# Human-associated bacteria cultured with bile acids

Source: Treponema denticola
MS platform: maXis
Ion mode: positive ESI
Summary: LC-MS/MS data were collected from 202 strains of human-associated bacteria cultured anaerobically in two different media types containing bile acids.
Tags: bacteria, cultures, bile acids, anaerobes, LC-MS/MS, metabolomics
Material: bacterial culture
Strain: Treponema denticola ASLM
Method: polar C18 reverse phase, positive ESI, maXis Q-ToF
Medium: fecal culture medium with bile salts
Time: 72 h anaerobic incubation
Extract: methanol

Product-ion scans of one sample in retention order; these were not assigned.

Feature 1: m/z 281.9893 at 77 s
99.0425=8.9
102.0569=8.6
119.0359=16.1
120.0795=8.0
122.0061=8.6
122.0982=7.5
136.0617=100.0
137.0644=8.0
150.0784=56.2
152.0555=14.6
165.9790=20.9
167.0826=8.3
176.0133=10.2
191.9928=26.8
234.1086=7.0
235.9893=8.3
263.9767=9.3
281.9888=53.5

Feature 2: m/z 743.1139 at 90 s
105.0686=10.2
122.0965=19.1
189.1049=3.5
189.1256=4.0
205.0927=4.3
243.1363=3.6
368.1498=3.3
408.1389=3.3
454.0492=4.1
459.0533=4.1
460.5330=3.7
529.0273=3.2
540.0167=6.6
622.0281=100.0
623.0339=19.9
625.7888=3.5
626.0521=3.3
668.0538=4.1

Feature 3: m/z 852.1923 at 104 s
86.0975=17.1
147.0789=5.4
229.0541=4.9
229.1551=100.0
230.1575=11.8
231.1685=52.9
232.1188=5.8
242.1898=5.0
358.9500=5.7
405.1306=6.9
438.4009=6.2
453.8498=5.4
514.2146=6.0
595.1749=5.9
599.0533=5.5
622.0289=33.5
633.8713=5.4
747.0414=5.9

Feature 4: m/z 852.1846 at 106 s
86.0975=40.8
132.0683=5.3
183.1510=6.5
191.0470=4.2
229.1544=100.0
230.1601=13.3
231.1712=61.4
232.1700=13.5
265.0941=4.2
443.5182=4.0
505.9971=4.4
542.3480=4.2
564.0405=4.6
603.9211=6.7
620.1111=4.2
622.0306=22.9
694.3787=4.3
721.2498=4.1

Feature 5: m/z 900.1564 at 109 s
116.0711=23.6
120.0821=4.9
132.0636=2.6
136.0747=14.1
147.0464=3.1
262.1190=3.6
279.1343=100.0
280.1434=8.5
521.8917=2.2
587.6286=2.4

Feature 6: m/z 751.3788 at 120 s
101.1063=13.8
127.0775=14.3
214.0796=17.4
244.1625=17.4
283.1079=18.7
301.1875=24.2
355.0697=13.2
381.1673=13.8
382.0699=16.4
385.1717=14.6
438.1664=13.8
443.8951=19.7
468.3806=15.8
531.5372=16.9
573.7882=14.6
586.3643=14.0
729.9229=20.0
751.3803=100.0

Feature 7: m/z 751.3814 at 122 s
153.0646=12.0
169.1152=13.3
187.0759=16.1
189.0911=12.5
244.1654=34.6
302.1826=22.1
303.1912=11.5
364.9156=12.0
381.1723=11.5
432.1347=16.9
456.1252=13.5
467.5718=11.5
469.2759=33.6
470.2331=12.5
490.1996=12.8
518.1752=13.3
602.0351=19.0
751.3724=100.0

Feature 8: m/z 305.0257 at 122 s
84.0808=7.1
85.0494=5.7
122.0283=7.1
132.1017=7.4
143.1140=5.1
155.9766=6.4
161.9610=5.9
165.9945=19.9
167.0012=9.2
173.9840=18.7
184.0070=100.0
185.0071=6.1
186.0053=5.6
192.1134=5.2
197.9712=8.6
215.9771=65.3
216.9803=6.9
241.0110=8.8

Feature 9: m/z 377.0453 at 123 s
84.0542=10.7
99.0117=14.9
110.0627=13.4
111.0649=15.7
137.0735=12.3
156.0498=17.1
166.0306=10.3
168.0454=37.7
169.0510=17.8
187.1135=14.0
212.0365=50.4
214.0533=100.0
218.0884=17.1
229.1245=10.5
256.0362=23.2
269.0705=11.5
305.0320=10.7
311.0453=10.9

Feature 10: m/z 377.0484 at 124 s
110.0669=26.2
138.0395=19.4
143.1177=13.0
150.0874=18.7
165.0732=13.9
168.0503=39.2
169.0494=13.9
184.0116=27.6
184.0474=23.2
184.1007=13.2
186.0154=13.0
214.0527=100.0
216.0487=31.9
218.0874=16.4
223.9192=13.2
256.0253=28.0
258.0480=13.4
277.1105=13.0

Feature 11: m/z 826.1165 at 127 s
188.0710=41.4
189.0720=5.1
205.0975=22.3
540.0112=5.0
622.0313=100.0
623.0374=12.5

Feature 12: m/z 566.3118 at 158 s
116.0726=6.4
169.1339=100.0
197.1275=24.6
241.0821=10.0
310.2137=12.2
336.2033=6.0
338.1341=68.8
339.1351=10.5
348.2149=7.8
409.2074=34.9
410.2508=12.3
437.2029=32.4
439.2073=7.3
446.2749=15.4
446.7737=6.9
525.3162=29.9
526.3182=6.7
550.2863=8.5

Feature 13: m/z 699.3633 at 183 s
144.0819=14.2
168.0729=12.2
169.1350=15.0
241.0792=13.9
357.2097=12.6
425.2150=13.9
426.2329=10.7
490.5253=12.0
495.2531=11.5
508.9082=11.8
560.5084=10.7
579.3469=12.0
605.3111=11.3
644.0091=18.3
650.8233=10.5
652.1601=10.9
668.2695=13.1
699.3586=100.0

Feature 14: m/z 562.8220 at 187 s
86.0969=23.4
131.1164=11.3
132.0640=10.3
133.1050=10.1
168.0852=10.0
171.1517=20.4
195.1125=17.7
197.1291=17.4
199.1449=18.2
200.1463=10.7
214.9920=11.0
234.1286=11.5
245.1140=100.0
290.1238=11.2
342.1797=20.6
395.2570=11.3
442.0006=10.1
455.2686=26.5

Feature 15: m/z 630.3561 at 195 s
116.0684=5.6
158.1223=6.3
187.1069=16.0
188.1149=5.2
211.1437=6.4
212.1456=6.3
215.0988=8.9
229.1541=100.0
230.1557=10.9
244.0932=10.7
245.1294=6.3
344.1392=6.9
433.2993=5.4
458.1904=6.4
481.0843=5.4
562.9191=6.3
571.2733=9.8
607.3289=5.0

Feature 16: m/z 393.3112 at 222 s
129.1022=14.5
156.0827=18.2
206.9269=11.4
215.1756=10.7
216.0764=18.5
259.1735=100.0
259.9714=11.4
260.1707=10.4
265.1328=14.0
281.1161=10.9
285.8760=17.1
293.2006=11.6
293.9301=12.3
338.0410=11.4
345.3689=11.8
348.1868=10.4
348.8385=11.1
388.9821=12.8

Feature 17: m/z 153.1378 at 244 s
82.0721=12.6
83.0611=12.6
92.9026=8.1
94.9035=8.1
95.0465=10.1
110.0716=19.8
118.9213=9.9
125.1111=9.1
131.9514=8.1
136.0724=12.3
141.9576=17.5
153.1395=100.0

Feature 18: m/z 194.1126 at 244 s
82.9329=6.8
90.9034=8.2
103.0585=13.6
105.0713=7.5
107.0506=87.3
114.9619=7.9
116.9304=7.2
135.0439=100.0
136.0455=6.1
136.9289=9.0
137.0509=16.0
143.0010=9.1
149.0311=8.6
171.0219=5.4
179.9074=6.5
183.0353=7.3
190.9593=10.0
194.1159=15.4

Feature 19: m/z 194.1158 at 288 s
84.0442=3.7
107.0493=55.2
126.0923=3.7
133.0299=4.3
134.1037=3.8
134.8979=3.9
135.0438=100.0
136.0462=11.7
136.9989=3.8
144.0523=4.7
150.1268=5.6
154.9402=3.9
168.9450=3.8
180.8811=4.9
184.9280=3.9
185.0486=4.1
188.9091=4.3
194.1160=15.1

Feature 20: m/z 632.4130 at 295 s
213.1603=2.1
245.1517=2.8
319.2496=3.1
337.2543=5.6
355.2631=100.0
356.2675=22.7
357.2682=3.5
373.2734=23.7
374.2742=5.9
410.2625=3.3
410.7541=2.0
431.2754=5.5
447.2417=11.5
448.2427=3.0
465.2517=24.4
466.2559=4.9
483.2630=4.2

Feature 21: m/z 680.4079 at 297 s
228.1942=5.5
355.2632=100.0
356.2697=24.2
373.2753=35.9
374.2767=10.3
375.2829=5.6
391.2806=4.7
410.2549=7.0
431.2733=8.5
437.2753=10.0
447.2091=5.1
465.2532=10.8
545.2126=7.6
589.3669=5.4
623.9058=8.3
632.3532=5.1
632.9084=12.0
637.7198=5.0

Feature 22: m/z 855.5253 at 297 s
355.2543=8.4
373.2708=13.0
427.1870=7.6
431.2854=25.1
447.2458=31.2
448.2477=6.9
453.2600=10.2
465.2516=59.1
466.2562=25.8
483.2714=19.8
484.2627=7.6
555.3008=7.6
589.0371=8.1
646.1435=6.9
718.6920=9.9
826.3338=7.4
826.3893=9.9
855.5276=100.0

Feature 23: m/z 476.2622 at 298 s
131.0852=7.3
159.1143=10.0
226.1007=6.1
355.2626=100.0
356.2667=29.7
357.2707=7.3
369.6731=5.7
410.2530=5.7
429.2291=9.7
429.2738=8.8
432.2765=5.7
447.2395=31.9
448.2455=11.1
449.2482=12.1
465.2547=58.4
466.2603=11.9
467.2622=7.3
474.3064=5.3

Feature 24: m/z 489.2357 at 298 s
80.9491=14.8
82.9453=18.8
186.1363=15.9
199.1519=18.3
248.0779=14.5
281.0683=14.5
319.1098=17.5
325.0974=15.6
355.2604=34.1
381.4688=25.0
411.2227=20.2
429.2249=21.0
431.2807=70.4
433.2375=19.6
447.2397=100.0
453.2585=37.6
465.2514=53.2
483.2640=19.4

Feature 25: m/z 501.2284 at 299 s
98.9731=14.9
254.8515=14.9
355.2641=21.3
383.1624=18.2
391.1396=15.4
393.2118=15.4
406.1602=17.9
407.1790=25.6
409.1798=98.4
420.2334=15.6
424.1686=21.8
425.1868=17.2
427.1985=49.0
432.2491=16.4
447.2570=21.0
453.2599=100.0
454.2542=22.3
465.2560=34.6

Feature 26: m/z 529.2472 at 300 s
174.9954=10.0
182.0308=12.1
207.1239=10.0
277.8786=11.6
334.8201=9.7
370.8692=10.0
376.4255=12.1
414.1046=12.4
429.2274=15.0
431.2790=100.0
432.2819=44.7
447.2379=11.6
449.2917=14.3
450.2454=14.3
450.8281=14.5
465.2518=12.8
466.2272=10.7
523.0225=10.2

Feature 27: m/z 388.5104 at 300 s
81.0697=8.3
99.0402=7.1
121.0999=6.2
146.1075=5.7
149.0233=10.5
169.1072=5.6
175.1185=5.6
179.1035=6.6
185.1337=8.1
197.1309=9.7
213.1607=7.6
227.1761=6.4
255.2140=6.0
273.1774=6.1
319.2423=8.6
355.2631=100.0
356.2680=13.0
370.2451=5.7

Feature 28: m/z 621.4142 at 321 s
287.9469=4.4
289.9426=4.7
290.9266=5.1
329.9580=5.0
331.9518=12.9
351.9593=12.0
393.9724=29.5
413.9781=13.9
415.9704=13.5
455.9915=19.0
457.9794=4.7
475.9943=21.1
477.9893=29.3
478.9885=5.5
540.0067=100.0
541.0089=12.2
558.0182=34.0
559.0235=5.7

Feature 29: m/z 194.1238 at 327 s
92.9029=9.7
98.0608=7.2
107.0512=46.4
118.9249=13.2
121.9665=6.4
123.0202=5.5
131.9257=6.4
134.9418=7.5
135.0442=100.0
136.9339=7.0
141.9511=8.8
150.9325=17.8
167.8626=6.1
169.9267=9.0
170.9654=5.5
183.9048=5.3
190.9226=8.8
190.9572=7.2

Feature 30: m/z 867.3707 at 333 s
80.9490=4.5
119.0868=5.5
128.1036=5.2
267.1757=5.1
312.9120=6.7
437.1996=5.9
439.2106=5.2
453.1700=100.0
454.1733=24.9
455.1696=15.8
499.1259=4.6
528.8895=4.6
573.9988=4.6
647.9566=5.1
722.8677=4.6
765.1026=5.3
796.1992=4.6
863.4562=4.3

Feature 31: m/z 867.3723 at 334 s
120.0809=6.8
249.0580=8.4
308.0258=7.0
356.9967=7.1
360.2597=9.7
378.0664=6.8
420.8198=7.9
437.1877=16.2
453.1684=100.0
454.1668=19.8
454.9063=7.6
455.1639=15.1
466.3684=10.2
484.7216=10.0
570.6862=7.6
622.0327=9.2
789.0298=9.7
818.3116=7.8

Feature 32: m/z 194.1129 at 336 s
79.0528=6.2
84.9391=7.2
84.9635=9.6
106.0583=6.4
107.0500=89.5
118.9212=8.0
123.9661=8.4
125.9644=8.2
135.0445=100.0
137.0532=7.2
151.0267=9.2
155.9773=7.8
160.0545=10.7
167.9172=7.6
172.9539=6.4
178.9884=8.0
185.9286=6.4
188.9099=8.8

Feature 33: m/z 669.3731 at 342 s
120.0856=7.3
280.1611=7.6
298.9942=8.1
351.0707=7.6
360.8622=7.9
375.0002=6.7
413.2585=6.7
471.0148=6.3
487.5530=8.8
535.2905=6.7
539.1517=7.8
558.6559=8.7
559.8536=6.4
579.2953=6.6
587.1074=7.6
649.1537=6.7
654.2145=6.4
669.3745=100.0

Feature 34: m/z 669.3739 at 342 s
136.0070=6.7
270.1106=4.6
271.1003=5.2
296.8767=5.2
312.2132=4.6
317.2050=4.6
331.9669=6.5
332.1645=5.8
363.1663=5.1
396.9064=5.3
402.9240=5.9
403.2542=7.2
447.2377=10.5
492.8760=4.7
535.9958=5.6
566.1204=4.8
627.9149=4.9
669.3729=100.0

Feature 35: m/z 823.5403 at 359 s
196.8978=9.7
351.1776=11.0
429.2097=17.1
431.2552=31.2
467.2650=11.6
491.1824=11.2
572.1678=9.3
594.2675=8.6
623.2112=9.3
624.4558=9.5
627.8871=13.0
660.1804=9.1
710.4084=9.7
743.8071=9.0
756.6490=8.4
777.4767=8.4
783.3588=10.9
823.5360=100.0

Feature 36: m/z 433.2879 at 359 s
109.0980=19.9
135.1095=11.2
140.9815=10.1
198.1320=10.1
215.1780=17.0
235.1680=14.5
250.1925=13.9
257.1765=10.9
263.2008=10.1
301.2304=10.3
357.2780=100.0
358.2829=27.7
374.1866=10.3
395.2246=21.9
396.2272=19.9
413.2325=43.6
414.2440=28.2
431.2468=85.7

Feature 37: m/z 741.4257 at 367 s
97.9975=7.7
106.9721=8.3
178.9663=6.7
196.1219=7.9
283.0611=6.1
288.8541=6.2
315.1118=6.2
329.9582=7.6
348.0128=6.1
382.1533=8.2
401.2838=6.2
411.1900=8.0
424.9608=6.5
458.9245=7.4
625.3908=6.7
668.1746=7.6
737.5003=12.6
741.4230=100.0

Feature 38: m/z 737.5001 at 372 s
115.9594=12.6
132.9924=11.0
184.1093=9.9
186.8970=12.6
265.2725=8.9
266.0381=12.6
370.7580=11.2
458.9664=11.2
471.8614=9.6
506.0646=9.4
562.5083=8.5
564.1487=8.5
573.9243=12.2
608.9446=9.2
641.2492=9.4
675.0645=8.7
675.6398=8.5
737.4995=100.0

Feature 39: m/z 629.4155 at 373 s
100.1128=35.6
158.9628=11.7
163.1154=12.2
248.1784=11.5
265.1963=14.8
284.8808=12.2
321.2607=12.7
369.2368=100.0
370.2497=13.9
399.3920=11.2
413.1807=10.8
420.1672=11.7
443.2641=11.0
493.8600=12.2
517.2907=33.5
518.3046=10.8
573.3418=23.2
574.3535=31.1

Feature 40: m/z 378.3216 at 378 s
115.9586=35.4
124.0774=32.7
124.9967=30.0
136.9337=45.5
137.0005=43.6
145.1246=99.1
184.0754=100.0
190.9808=31.8
202.1631=28.2
217.0774=36.4
226.0231=29.1
239.0812=33.6
243.1385=43.6
248.1558=33.6
259.1332=31.8
303.1685=38.2
321.2473=55.5
341.1941=29.1

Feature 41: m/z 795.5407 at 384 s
135.1176=7.3
184.0719=5.7
226.8747=5.7
233.2214=6.1
278.9992=6.8
290.9182=6.7
312.2888=8.9
429.2118=8.9
453.2228=5.7
496.2880=7.5
529.0059=6.5
538.5212=27.0
539.5138=7.6
606.5510=7.3
664.0659=6.5
685.0733=6.1
793.9235=11.3
795.5460=100.0

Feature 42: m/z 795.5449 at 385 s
102.0533=6.2
113.0581=5.4
132.9868=6.5
184.0744=7.3
208.1465=5.9
257.0186=6.3
291.1910=7.5
344.1454=6.6
350.2602=8.0
357.0912=5.5
365.1915=5.6
372.9703=6.2
421.8958=8.2
426.3106=5.6
473.2374=5.5
509.2992=6.1
538.5203=30.4
795.5359=100.0

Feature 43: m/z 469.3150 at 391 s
112.0897=5.9
179.9192=5.6
184.8920=6.5
196.9218=7.8
214.9278=8.3
221.1378=5.8
252.9746=6.9
270.9264=5.6
273.0400=11.4
292.2312=7.5
304.8090=5.8
308.1263=7.5
324.1695=7.2
357.8275=5.9
413.8096=5.9
450.3855=7.2
467.1362=5.5
469.3147=100.0

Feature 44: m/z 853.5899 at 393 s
102.0896=5.2
121.0997=5.6
129.0975=10.5
146.9841=5.9
180.9668=6.9
184.0695=26.3
204.0813=9.1
299.1367=7.7
328.9842=7.7
385.1826=6.9
456.2749=6.3
465.2537=5.5
512.9418=6.2
650.6491=6.5
697.0171=5.6
701.0519=6.2
711.9311=5.5
853.5840=100.0

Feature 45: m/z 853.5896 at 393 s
184.0739=12.2
185.0760=7.2
188.0884=3.8
204.0840=3.1
294.2163=3.3
305.9792=3.9
351.1016=3.3
361.3300=3.0
366.1426=5.6
435.0776=3.6
447.0369=3.7
451.2435=3.1
599.1154=3.8
618.0991=3.3
648.6188=3.4
719.0762=3.5
813.0815=4.0
853.5854=100.0

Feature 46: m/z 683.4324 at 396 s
179.1055=4.5
184.0747=3.7
195.9927=4.8
285.0053=4.8
289.1155=3.8
345.2372=3.9
352.7517=4.7
365.2658=4.2
409.2674=4.0
414.7996=3.4
469.0255=5.2
478.9304=6.5
495.2690=3.5
496.2693=4.1
499.8982=3.9
552.8838=3.4
598.9730=3.5
683.4321=100.0

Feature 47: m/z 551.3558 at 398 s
142.0238=8.6
184.0762=7.1
213.0611=8.6
213.9499=10.8
263.1268=7.6
265.2701=8.7
315.1951=7.9
325.0871=6.3
340.6671=6.6
341.1685=8.7
343.2218=7.1
345.2489=7.6
346.7636=11.1
347.1641=6.5
386.3418=6.3
408.2181=6.9
507.3537=6.6
551.3556=100.0

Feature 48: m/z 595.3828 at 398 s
85.1031=5.0
115.0364=6.5
136.0872=6.2
202.8963=5.4
216.0285=5.7
238.9077=6.2
258.9521=5.7
266.0772=6.2
281.0648=6.8
284.8101=5.6
297.0714=6.6
346.8004=7.2
381.3317=5.2
497.3004=5.0
529.1123=7.2
567.3734=7.2
575.1285=6.4
595.3774=100.0

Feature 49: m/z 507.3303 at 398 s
101.0366=9.7
145.9035=8.1
155.9715=6.8
162.9250=7.2
193.0203=11.2
213.0920=8.9
235.9876=8.3
282.2965=7.0
295.1461=9.3
344.1790=8.5
353.1058=8.7
377.0053=7.0
427.1938=11.4
430.8068=8.9
431.3441=7.0
446.1075=8.5
505.3434=8.7
507.3275=100.0

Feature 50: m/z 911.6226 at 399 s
178.9987=12.8
283.9944=13.8
286.9788=9.1
303.9856=9.1
306.9852=31.5
407.4083=9.1
602.2878=13.8
690.8984=12.3
731.5402=9.8
781.5834=15.5
815.9185=14.0
816.3564=8.9
838.1934=10.9
839.6708=9.4
840.7123=11.3
841.6898=12.3
909.7863=9.1
911.6334=100.0

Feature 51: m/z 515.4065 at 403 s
83.0606=100.0
84.0634=3.2
455.3343=12.8
456.3378=5.2

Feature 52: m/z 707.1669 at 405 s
111.1182=6.2
184.0721=81.8
185.0765=9.4
264.8703=6.7
287.0827=6.3
304.1485=6.3
304.8976=5.3
308.8062=6.6
317.1186=6.3
359.0343=5.5
407.3447=6.6
441.0956=9.4
513.9661=5.6
546.4372=6.5
625.4113=7.0
703.4677=9.1
705.4592=5.7
707.1678=100.0

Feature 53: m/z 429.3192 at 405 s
83.0836=8.6
95.0878=10.9
124.9679=6.4
131.8651=11.2
156.9879=12.7
158.9616=29.0
184.8901=6.9
201.0138=11.4
205.0211=6.4
313.1091=7.3
339.0330=9.4
357.1015=9.2
358.2278=7.1
361.0579=9.7
361.2110=7.7
385.2194=9.4
427.2816=9.9
429.3221=100.0

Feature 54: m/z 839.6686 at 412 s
86.0960=14.2
146.9843=8.4
184.0739=100.0
362.9251=7.4
652.6038=7.2
653.6094=7.5
654.5773=8.2
656.5995=89.8
657.5926=55.1
658.6016=12.1
776.5793=6.8
780.5863=66.7
781.5878=29.9
782.5934=25.4
783.5989=7.0
796.4646=7.0
837.6244=6.9
839.6658=52.0

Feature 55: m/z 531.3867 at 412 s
78.9852=4.2
90.9755=5.7
104.0732=4.7
132.9857=3.6
159.0864=4.9
161.0975=3.3
170.9498=5.0
189.0479=3.9
219.9933=3.6
237.1181=3.6
282.8406=3.7
283.2692=10.2
312.0803=4.8
444.1869=4.3
457.0228=4.1
528.4979=4.8
529.3766=4.3
531.3853=100.0

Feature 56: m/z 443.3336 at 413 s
82.9485=4.5
111.9059=3.5
165.0854=4.4
175.0138=4.7
184.8858=5.2
202.0476=3.7
204.1888=4.0
218.0739=3.8
248.0781=3.5
287.9848=3.5
305.0791=3.5
340.2903=4.1
369.8425=3.8
395.2117=3.3
400.7902=5.1
429.3045=4.7
440.1884=4.3
443.3311=100.0

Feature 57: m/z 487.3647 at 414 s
90.9782=7.3
137.1362=7.1
170.9214=7.8
183.0411=7.4
184.8792=10.3
190.9129=9.6
197.1156=10.7
209.1155=7.4
217.0509=7.3
240.2424=9.4
258.0033=8.7
280.2512=6.9
296.0764=9.4
301.2344=8.2
372.9872=8.7
432.2353=10.5
442.1015=10.3
487.3617=100.0

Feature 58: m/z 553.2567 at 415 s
108.0900=8.0
124.0464=7.7
142.9387=10.8
165.0529=8.4
194.1067=8.7
235.1331=8.2
250.1784=7.8
251.1207=8.2
297.2271=8.4
333.2729=8.4
355.0492=8.0
463.3390=7.8
473.4120=8.4
508.3498=9.4
550.6302=87.3
551.2955=11.5
551.6314=29.8
553.2582=100.0

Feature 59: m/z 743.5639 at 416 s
86.0614=0.5
101.0579=0.6
125.0231=0.5
150.1050=0.6
155.0860=0.7
202.0613=0.8
284.8237=0.7
327.9751=0.6
349.1583=0.6
357.1311=0.8
415.2773=0.8
433.3443=0.6
437.1914=0.5
446.1655=0.6
700.9804=0.6
701.9987=0.7
741.5238=0.7
743.5646=100.0

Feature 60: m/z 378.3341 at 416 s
81.0168=9.4
95.0860=7.0
97.0985=9.2
102.9503=9.5
122.0662=8.3
138.0287=8.8
167.0664=7.8
174.9932=7.0
178.1164=8.7
184.8903=7.1
202.9950=8.3
223.0560=6.8
223.1014=7.3
262.2502=7.8
317.1692=8.2
319.1171=7.1
376.2632=7.5
378.3344=100.0

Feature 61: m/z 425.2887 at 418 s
90.9785=7.5
121.0240=9.6
159.0228=15.6
162.0242=9.6
173.0959=10.2
184.0754=20.1
184.9744=7.1
298.1906=8.3
312.2881=9.7
315.1277=17.5
317.7965=8.6
324.2793=7.6
330.1653=7.8
381.2859=7.5
385.2357=9.6
387.2291=8.3
411.2570=7.5
425.2905=100.0

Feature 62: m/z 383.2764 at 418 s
98.1036=13.3
105.0306=11.2
121.0258=12.5
131.0872=13.3
150.1251=11.5
167.9514=11.5
182.0165=12.2
195.0621=12.0
209.0830=11.2
226.0369=12.5
228.2330=15.8
264.2795=15.6
265.2665=11.0
271.0703=11.2
277.9153=11.2
279.2321=12.0
292.2626=13.3
383.2787=100.0

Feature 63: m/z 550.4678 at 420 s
90.9769=22.6
136.0722=14.1
137.0551=12.6
139.1132=15.4
142.9435=17.3
243.1235=17.6
251.1254=13.5
264.2706=100.0
269.8244=14.5
292.1576=12.6
300.9683=14.8
304.2328=14.1
305.0633=14.1
386.2599=13.5
390.2095=15.4
547.3525=21.1
547.3773=23.6
548.3955=17.9

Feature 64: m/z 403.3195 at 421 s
104.0551=10.4
120.0827=100.0
121.0621=9.0
122.0684=10.2
133.9724=9.0
138.0935=8.2
143.0079=10.8
166.0879=19.9
167.0957=9.3
182.8731=9.0
184.0780=9.1
195.0542=8.1
273.0851=7.5
275.2380=7.9
283.1363=8.1
317.0604=7.5
331.2542=9.0
403.3156=24.0

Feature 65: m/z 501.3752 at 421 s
82.9461=2.2
90.9782=2.8
185.8896=5.5
193.1217=2.8
217.1957=2.6
226.9549=8.9
233.0945=2.4
240.2357=3.3
249.1701=2.3
262.9149=2.8
266.1964=2.7
283.2575=2.9
297.0158=2.5
437.2007=2.6
450.0135=2.9
454.2908=2.5
458.0952=2.5
501.3766=100.0
